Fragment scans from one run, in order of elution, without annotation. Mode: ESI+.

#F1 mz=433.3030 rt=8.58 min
98.9841 999
116.9935 81
151.0418 31
164.9879 30
167.0660 40
178.9986 64
182.9484 28
186.9573 26
196.9740 36
197.0187 31
198.0083 43
198.9906 64
203.0928 24
210.9888 71
213.0002 56
214.0129 65
214.9887 38
221.0537 39
229.0041 69
229.9986 25
247.0081 28
281.1115 68
283.2619 63
321.1441 90
344.1235 23
350.1773 24
359.1637 44
365.1911 23
389.0519 41
389.9239 30
395.0047 24
403.7911 21
418.3554 31
431.2317 29
431.3202 68
433.3034 232

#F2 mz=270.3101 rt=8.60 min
121.0971 817
122.0945 787
123.0835 575
177.1670 999
191.9484 727
193.9712 484
199.9653 666
200.0466 727
204.8973 636
226.9167 878
228.9456 817
242.9161 727

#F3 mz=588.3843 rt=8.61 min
81.0305 55
84.0787 49
87.0443 84
95.0474 50
117.0729 44
117.0937 137
160.1079 55
174.1256 47
184.0568 44
189.1436 52
196.1060 53
227.1996 293
228.1955 57
232.9456 46
234.1797 47
272.9958 55
309.2875 47
311.3028 46
332.9406 53
340.1847 79
409.2775 55
414.1202 50
417.2461 43
516.2789 44
526.0608 55
558.0233 156
559.0005 49
560.0480 47
560.8634 44
580.4832 46
585.3799 86
586.0497 197
586.4138 107
586.8830 49
588.3839 999

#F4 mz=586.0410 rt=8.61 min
144.1021 116
162.9307 178
200.9839 147
206.1368 152
225.0445 143
227.1991 303
228.2048 174
239.1141 120
255.1653 147
267.9418 120
289.1956 116
301.1458 143
305.9558 125
351.9630 125
352.9416 120
381.3003 156
422.3292 125
445.2439 138
455.9945 263
513.1657 156
541.1089 165
541.7858 196
551.3261 134
558.0170 294
559.0191 219
561.0765 120
580.7962 187
580.8643 147
582.9021 999
583.3791 544
583.8715 201
586.0477 558

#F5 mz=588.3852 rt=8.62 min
117.0896 44
160.1055 40
204.9791 46
227.1989 397
228.2062 50
233.1621 66
249.2058 52
262.1883 54
304.7076 62
310.2896 71
381.2684 59
393.9621 46
413.2660 47
420.8603 54
421.2415 73
425.0659 43
441.1436 39
475.9228 50
495.3732 58
536.3730 71
536.9572 52
558.0199 205
563.3918 43
571.0636 59
585.3044 63
585.3861 55
585.8912 185
585.9768 43
586.0412 334
586.3091 54
586.4095 121
586.8514 59
588.3880 999

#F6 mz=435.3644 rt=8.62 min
86.1072 24
98.9843 999
116.9925 110
145.0447 24
164.9880 36
178.9996 35
182.9953 30
193.1821 21
194.9982 70
198.0194 53
198.9866 40
210.9975 62
213.0047 129
214.9916 83
215.1329 25
221.0528 52
228.9962 75
229.9988 30
230.0356 24
236.0678 27
248.9065 30
249.9889 27
267.1725 24
271.1618 43
279.1180 21
281.1097 25
295.1724 35
363.2152 28
377.0750 29
377.2421 23
388.8682 39
391.2655 22
416.2606 23
426.2444 25
432.2669 22
433.2961 200

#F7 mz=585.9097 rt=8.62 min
77.0596 210
81.0332 237
133.0855 310
156.1922 252
175.0353 168
183.1687 200
186.9612 163
199.1779 252
208.2173 205
227.2024 999
228.2029 163
255.2340 226
287.1780 163
323.2171 179
323.7043 168
331.7036 184
350.1736 179
355.0262 221
377.0880 195
413.9790 268
415.8784 163
455.9949 221
459.2875 205
480.3124 221
481.4001 158
516.8188 152
532.3252 158
582.3593 589
582.3993 189
582.9050 747
583.3635 258
583.4055 442
583.8680 200

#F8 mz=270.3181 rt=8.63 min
127.1473 25
167.0818 23
178.8850 33
192.1347 37
217.8302 46
217.9626 45
245.0258 30
270.3166 999

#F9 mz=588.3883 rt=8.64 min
87.0460 26
89.0634 43
115.1088 27
133.0863 29
143.0485 26
173.1504 29
175.1325 49
190.8946 27
194.9480 25
199.0651 27
199.1681 39
223.1177 24
227.1990 96
228.2021 43
233.1738 28
254.9298 25
255.2451 40
317.1766 24
345.2070 29
389.7321 38
413.9828 23
431.2682 27
558.0370 113
558.9298 28
570.6606 34
580.1081 29
585.3893 80
585.4424 52
585.7980 23
585.8784 105
585.9086 129
586.0493 77
586.4069 73
586.4692 23
588.3866 999

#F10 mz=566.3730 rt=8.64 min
87.0454 50
107.9702 59
125.9652 47
133.0874 55
137.0477 40
146.0916 40
155.0882 42
158.0856 54
166.0918 40
177.1164 40
183.1754 50
203.0558 59
203.1476 42
227.0614 69
227.2006 440
228.2116 77
248.0908 55
265.1566 44
282.2767 176
283.2991 49
299.2972 42
310.3115 175
321.1469 60
327.3325 87
333.8786 89
385.6715 55
409.2711 52
451.8262 65
503.4672 67
520.0086 55
563.3190 101
563.3792 206
564.3098 71
564.3716 104
564.8547 42
566.3702 999

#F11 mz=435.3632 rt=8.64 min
75.0443 31
82.9910 39
98.9842 999
100.9872 70
138.9725 40
140.0148 31
151.0508 40
164.9837 107
179.0049 86
180.9800 80
181.0541 33
181.9836 39
194.9970 29
196.9727 27
197.0113 96
198.9894 26
213.0099 36
215.0076 80
217.0351 37
229.0024 87
231.0219 39
247.0134 33
249.0770 37
250.0106 37
264.1482 28
265.0788 26
267.1779 61
281.1043 45
282.1035 77
301.1057 34
321.1403 74
347.9956 26
417.3853 31
418.4311 29
433.2933 162
433.3577 28

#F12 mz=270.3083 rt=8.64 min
121.1017 742
128.0647 599
141.1647 828
158.1942 685
184.8824 771
194.9085 571
198.1245 999
200.9388 485
207.0962 514
208.9538 542
221.0688 542
222.9411 542
224.0134 599
225.0732 742
264.0443 942
266.9981 628

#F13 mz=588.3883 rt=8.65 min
95.0837 32
117.0686 33
121.1024 32
125.0009 32
147.0674 32
159.1043 39
183.1777 35
191.8004 45
201.1250 35
211.1406 38
219.2063 32
227.2021 175
233.1714 31
234.1793 38
255.2359 33
256.2354 48
293.0588 37
319.0964 32
333.1927 71
343.7304 35
352.2498 32
418.7804 33
421.2353 35
476.0424 58
509.0540 35
546.0840 37
558.0192 95
564.0054 38
585.4861 51
586.0424 114
586.3600 35
586.3892 57
586.4327 55
588.3893 999

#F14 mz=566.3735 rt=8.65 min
115.1137 48
117.0525 54
151.1497 43
156.8879 46
159.1013 41
195.1006 48
199.1667 61
227.2027 219
228.1992 47
260.1430 47
277.0988 58
280.2050 40
282.2805 91
299.2719 61
300.2952 47
309.3310 64
310.3118 222
311.3147 41
327.3373 61
345.2633 41
365.1763 43
410.8490 47
479.2270 47
497.7402 47
525.0327 58
549.6987 57
560.0656 41
563.3475 125
563.3715 120
563.6712 51
564.3751 95
564.4099 63
564.5034 41
566.3768 999

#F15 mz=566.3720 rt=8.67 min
85.0636 23
161.0635 25
175.1347 25
178.1204 26
191.0759 32
193.1174 32
202.7679 24
227.1986 160
257.1812 39
265.2325 33
273.9823 25
282.2793 85
283.2750 43
301.1990 26
310.3119 116
315.2589 24
327.3373 39
350.7245 33
361.1983 39
371.2341 32
375.2240 28
454.8268 26
483.8162 29
501.9314 24
519.6970 25
525.3234 23
560.5100 26
563.3766 138
563.8682 77
564.8633 44
566.3728 999

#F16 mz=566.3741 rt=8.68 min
102.0676 21
115.0796 24
117.0832 29
123.0888 26
227.1981 45
235.1361 25
236.1488 20
279.1872 44
281.2929 42
282.2766 75
283.2530 20
301.6998 20
309.3432 20
310.3108 95
323.2071 23
327.3419 24
331.8102 21
402.1635 19
454.9978 19
509.4478 26
527.4910 20
558.3665 19
563.3665 129
563.8624 20
563.9002 19
564.3683 36
564.4056 37
566.3726 999

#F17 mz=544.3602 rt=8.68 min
81.0695 103
87.0425 42
115.0730 39
117.0923 90
148.9832 47
183.1235 68
186.1228 61
203.1263 56
227.2016 156
231.1226 39
233.0622 37
233.1781 34
265.1678 51
275.0206 34
279.1061 46
307.1554 56
309.1823 64
339.2100 37
345.2115 42
353.1482 44
388.9457 44
402.2457 49
474.7898 37
494.0022 44
496.3300 39
502.4518 51
516.8160 36
525.4211 47
541.3536 137
541.4204 36
541.5256 63
541.5590 41
541.8424 58
542.6328 54
542.8520 61
544.3631 999

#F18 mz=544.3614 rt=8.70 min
87.0409 30
117.0892 53
174.0643 33
175.1341 42
185.1147 32
188.1164 33
200.1289 45
200.1704 37
203.1803 33
216.1231 37
216.8563 47
217.0864 31
227.0986 36
227.1426 34
227.1987 56
228.2006 30
244.1635 33
247.8325 41
256.2596 33
273.1900 33
302.2978 32
309.1972 39
311.1910 32
351.9418 30
352.0196 35
442.2560 36
464.3179 35
483.2759 31
522.2441 36
522.8585 50
540.1476 34
541.0612 39
541.3535 229
541.8503 93
542.3622 39
544.3589 999

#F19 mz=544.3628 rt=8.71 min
95.0884 32
116.0712 35
139.0720 32
145.0817 41
160.0575 32
165.0891 47
175.1306 44
184.8915 35
186.1265 48
188.0369 44
227.2009 166
233.0713 33
243.1416 33
291.2138 34
365.7695 32
366.2997 39
375.2125 35
377.7112 38
455.2574 68
478.7824 32
493.2477 41
495.2867 39
505.1390 40
541.3477 174
541.8554 105
542.3405 33
542.4245 38
542.5399 35
542.8553 40
544.3591 999

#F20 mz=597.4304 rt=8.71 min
81.0308 220
86.0602 49
87.0408 46
115.1171 92
117.0910 74
119.0945 50
166.1238 74
173.1524 173
175.1335 49
177.1203 55
203.1271 59
209.9494 58
233.1336 44
233.1724 78
234.1835 52
243.1691 86
264.8470 50
277.1982 56
283.2700 49
289.8440 65
290.2462 47
301.2236 55
310.3152 56
311.3134 89
315.9195 55
327.3507 44
336.1908 46
339.3347 58
373.9869 47
446.3230 59
594.4008 46
594.5995 62
594.7284 47
595.0717 44
595.3958 148
597.4340 999

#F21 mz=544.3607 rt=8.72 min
101.0993 38
114.9834 32
117.0896 60
125.0536 33
159.1426 33
173.0899 33
186.1225 64
186.9148 40
199.1658 30
201.1629 40
202.0996 35
215.1465 31
227.1994 73
234.1269 30
273.1891 33
288.1741 32
291.2188 31
302.2075 35
353.8261 32
387.2779 46
405.7987 41
442.0165 37
458.7235 51
460.7667 34
487.2614 37
500.2185 37
521.8152 30
523.4406 44
541.2286 61
541.3484 82
541.4801 44
541.5461 45
541.8505 85
542.8389 38
544.3583 999

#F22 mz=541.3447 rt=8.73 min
87.0449 985
99.0779 838
135.1196 588
154.0730 544
193.1167 411
196.0923 999
203.0374 441
203.1107 485
227.2011 955
228.9958 691
244.1274 455
282.2889 441
288.0353 367
296.3032 411
296.9742 382
350.6539 411
355.2219 573
368.2154 382
373.2308 426
395.1870 382
421.2570 705
447.2917 382
468.0118 500
480.3310 529
504.5154 500
523.2535 455
538.4265 500
538.5303 426
538.9310 500
539.2731 558

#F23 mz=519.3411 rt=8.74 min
85.0649 107
163.0757 81
175.1492 72
177.1108 94
190.1151 72
190.9010 127
191.1938 98
194.9214 88
207.0580 98
213.0098 88
227.2028 98
228.1990 75
235.0638 78
259.1823 107
265.1573 199
293.9709 98
296.1588 91
310.8291 91
331.6919 91
345.3287 88
346.1738 72
355.0041 85
356.1341 88
375.7193 78
395.2420 88
409.2708 117
425.3213 114
429.1893 72
440.8013 111
484.1102 130
488.1485 78
494.8634 78
516.3605 231
517.2935 218
517.3723 999
519.3428 703

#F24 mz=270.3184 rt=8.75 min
83.0871 37
85.1015 40
125.9652 32
180.9047 37
219.9832 49
222.9104 62
264.9308 57
265.9760 61
268.2581 32
270.3175 999

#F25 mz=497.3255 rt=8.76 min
85.1014 37
87.0438 38
98.9849 148
101.0676 34
133.0972 40
163.0256 36
164.9231 29
176.9281 38
189.0435 34
219.1736 44
225.1605 33
246.1108 56
248.8618 34
251.0791 29
267.1800 31
269.1749 36
270.3032 37
284.8227 53
306.2692 34
307.0353 38
367.0187 33
377.1503 31
385.9884 30
400.8682 40
406.2712 57
437.1866 57
440.8920 43
457.0803 30
457.3347 37
463.0206 50
493.0708 36
494.2496 40
494.5653 999
495.1430 37
495.5661 677
497.3207 205

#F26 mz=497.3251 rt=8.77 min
98.9847 55
117.0931 42
136.0475 26
151.0343 32
152.0652 54
192.8967 36
193.9156 30
223.1175 29
229.0533 22
233.0644 30
247.0518 25
251.0789 24
256.2474 23
265.1582 51
278.8500 23
279.1743 31
284.9453 31
287.1585 31
311.1315 25
323.1924 27
329.1591 29
330.3228 25
330.9455 23
375.2555 24
377.1979 31
407.2969 31
433.7926 32
467.0161 24
485.3846 38
494.5643 999
494.7728 23
495.2466 47
495.3207 24
495.5100 33
495.5706 359
497.3291 274

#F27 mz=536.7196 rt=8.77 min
85.0985 85
99.0785 81
117.0900 369
119.0844 88
124.0838 105
142.9391 95
157.0925 91
175.1324 359
177.0860 95
196.0877 105
203.0524 85
221.1365 81
223.0614 88
227.1988 85
229.1104 108
235.0476 81
237.2248 88
240.1104 88
244.1766 159
281.2962 159
282.2814 999
283.2830 142
291.2170 85
299.3041 234
300.2860 98
345.1879 71
356.0804 75
358.8919 85
385.0626 88
402.4437 85
470.1393 102
474.3577 85
487.8457 85
496.2607 105
514.7740 105
533.3605 356

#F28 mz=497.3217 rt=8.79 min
98.9838 76
128.0339 26
155.0298 29
167.0219 32
171.0365 26
181.0361 23
187.0362 36
206.1068 27
208.9149 34
227.1986 34
240.1182 29
242.2868 45
246.9043 28
309.2437 34
324.8671 35
326.1782 24
328.1989 23
337.2160 28
355.1316 30
365.2387 24
378.0301 26
397.7420 27
409.7677 29
416.7708 23
436.2685 28
439.7711 37
453.3369 28
457.3332 35
481.2396 32
493.7192 28
494.5675 999
495.2382 45
495.3938 50
495.5678 387
495.8033 25
497.3227 260

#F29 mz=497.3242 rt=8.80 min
87.0422 27
98.9854 68
118.0769 22
133.0806 30
162.9035 22
184.8888 31
194.9455 25
212.1641 27
214.9194 23
222.1424 31
227.2032 25
238.9252 40
243.1511 25
251.0807 25
256.2677 31
261.1205 25
267.1686 23
285.8096 25
287.1740 29
321.1122 27
352.8747 29
356.1475 24
387.2594 54
402.1811 33
404.7536 24
409.1675 29
483.2990 33
485.8905 39
492.9316 31
494.5073 114
494.5671 999
495.2409 67
495.2915 49
495.5039 46
495.5698 328
497.3170 145

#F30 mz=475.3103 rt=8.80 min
80.9499 114
89.0627 114
98.9832 129
101.0706 78
130.0510 53
152.0602 180
153.0670 83
157.0089 53
198.9963 56
207.0504 51
218.0973 66
227.1967 97
233.0746 85
235.2007 68
236.9250 68
239.1161 78
243.1461 78
246.9213 51
269.8272 75
272.9419 51
282.8508 68
304.8346 56
307.1152 58
333.3139 68
340.2270 66
382.1494 58
387.7537 56
414.0948 56
431.3016 85
452.2924 97
458.2545 56
459.2944 61
464.0625 100
472.3305 175
473.3455 999
475.3121 702

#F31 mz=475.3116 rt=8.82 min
80.9508 124
90.9780 83
98.0883 56
98.9836 264
99.9865 68
109.1004 58
115.0795 60
139.0461 54
153.0688 74
166.0797 101
205.1061 54
207.0421 70
207.8930 58
210.9966 68
220.9370 99
227.2051 167
250.9420 56
261.1081 58
289.1263 70
303.1019 93
303.2280 54
335.2083 64
337.0191 54
343.2302 58
344.7126 68
375.7265 58
384.2407 74
409.1778 54
428.2630 54
455.3836 70
465.3392 74
468.0637 58
472.3220 120
473.3032 200
473.3459 471
475.3132 999

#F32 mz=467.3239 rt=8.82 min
90.9670 198
113.1337 302
147.0517 471
166.0847 302
191.0742 245
210.9787 217
217.0920 453
222.1486 320
227.1978 858
228.2043 245
242.2873 424
244.8569 189
246.9242 217
261.1060 226
280.9411 207
283.2785 207
289.1390 217
322.2438 198
334.8318 264
347.1832 264
355.0790 273
355.1362 198
366.7993 405
373.2250 236
393.1926 255
405.0998 217
407.2410 377
429.2308 387
446.2355 377
452.3741 255
462.4964 245
464.2145 236
465.2404 349
465.7079 292
465.7869 320
467.3194 999

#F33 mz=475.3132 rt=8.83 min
96.9253 79
98.9834 98
120.0808 59
140.8946 69
155.0253 49
161.0664 65
174.0750 63
181.0336 55
191.8925 49
195.1223 82
213.0118 51
225.0613 55
227.2010 247
239.2410 51
251.0461 49
251.0836 100
277.0978 53
299.9594 55
332.9817 67
346.7877 57
362.2234 65
383.1266 51
409.1756 102
415.2899 71
425.3494 53
433.2949 55
436.2944 55
444.7912 51
445.8059 71
459.1236 59
459.2338 61
472.3239 98
472.3654 80
473.3399 999
473.3880 181
475.3141 826

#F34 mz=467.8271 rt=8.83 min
107.0834 431
146.0095 507
165.9907 461
179.0890 400
191.0776 799
209.0899 461
227.2025 999
228.2078 492
237.2175 384
300.1662 292
301.0657 845
305.1411 507
307.1372 369
310.2852 323
319.1451 338
329.1274 431
335.1988 599
355.2516 492
376.7374 477
378.7349 323
394.2076 415
399.2401 384
400.2577 369
407.2430 461
409.1097 461
421.0212 323
421.2966 461
423.4457 523
451.3929 307
452.9586 507
456.7515 338
464.1260 431
465.2277 599
465.2766 676
465.5409 384
466.2838 369

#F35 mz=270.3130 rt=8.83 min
81.0691 36
83.0877 24
126.1392 34
178.8970 25
199.9461 19
235.1019 34
247.9066 21
247.9572 37
252.8762 29
263.9703 29
268.1819 21
270.3166 999

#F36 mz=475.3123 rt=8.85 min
87.0432 69
98.9815 215
137.0071 109
153.0655 88
171.0104 72
175.0739 69
182.9668 77
189.0429 74
196.0891 77
205.1083 96
212.0719 80
227.2000 114
239.1154 80
240.2646 64
259.1911 93
267.1380 66
267.1765 66
274.1062 64
277.0963 101
277.1199 85
287.1751 77
292.8887 69
331.1958 69
340.0583 88
376.2213 80
382.9081 66
387.9601 69
421.2283 165
426.7871 66
434.0885 64
435.3606 74
451.2133 80
472.3329 157
472.7888 82
473.3444 999
475.3121 885

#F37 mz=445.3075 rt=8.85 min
144.0707 73
150.1342 91
186.1244 50
191.0847 52
196.0703 59
210.1508 48
221.1117 66
227.2011 112
230.9645 66
247.0293 62
257.1002 50
271.1735 64
283.1213 59
295.8858 80
299.1607 48
313.2323 64
321.2255 73
323.2270 57
341.2051 80
353.1815 62
361.2517 48
365.1510 57
366.1264 71
385.1206 52
399.2390 440
408.9826 66
425.3386 73
425.9492 48
427.2672 55
430.0833 50
432.8680 64
443.0972 73
443.1942 125
443.2244 98
443.3272 684
445.3094 999

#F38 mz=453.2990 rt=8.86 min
93.0721 82
175.0754 82
183.0833 62
196.0883 159
201.9927 67
205.0451 65
207.8243 65
211.0776 90
227.2039 159
228.2027 130
251.0804 110
265.1569 174
284.8102 209
287.1674 90
309.1574 70
309.1810 70
321.1258 75
322.1185 67
333.1760 97
337.1310 67
337.1815 75
347.1287 100
350.8645 67
353.2088 70
353.7153 107
362.2129 85
365.1563 97
365.2597 112
365.8279 75
383.0704 65
387.2648 72
391.9957 90
411.3831 65
420.8292 100
451.2152 95
453.2956 999

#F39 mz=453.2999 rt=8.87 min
84.0023 81
115.0733 69
125.0589 69
127.1498 81
152.0592 100
159.1252 91
170.9449 103
173.0375 94
178.0983 81
196.0888 100
207.0533 147
221.0357 110
223.0506 91
227.2022 106
228.2021 103
233.0684 85
238.1355 75
251.0737 75
252.0766 75
255.2306 81
263.0588 94
265.1678 160
301.1852 91
303.1707 91
304.9150 116
313.2102 157
362.1908 125
387.9962 78
409.8391 85
411.9525 72
418.9935 72
428.1274 100
436.4128 85
450.7552 103
451.2323 175
453.3033 999

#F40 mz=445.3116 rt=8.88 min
107.9670 166
121.1051 120
123.1227 120
125.0604 108
140.0598 143
181.0763 77
191.1782 81
202.8411 116
227.2012 170
256.9160 81
283.1371 112
284.8125 85
299.9930 93
305.2172 136
330.8818 85
352.9831 108
358.2590 159
359.0384 136
365.1518 93
381.9781 101
394.1902 97
394.8004 108
394.9067 124
399.2502 318
400.2584 101
419.1716 136
422.0261 143
422.2013 77
435.5142 128
435.7666 77
437.2277 89
442.8322 89
443.1437 120
443.2893 449
443.3337 999
445.3123 643

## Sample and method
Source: Homo sapiens
Acquired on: maXis
Study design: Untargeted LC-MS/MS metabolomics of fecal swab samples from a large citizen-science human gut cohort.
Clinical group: healthy
Material: feces
Extract: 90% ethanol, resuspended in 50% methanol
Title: AmericanGut3K dataset
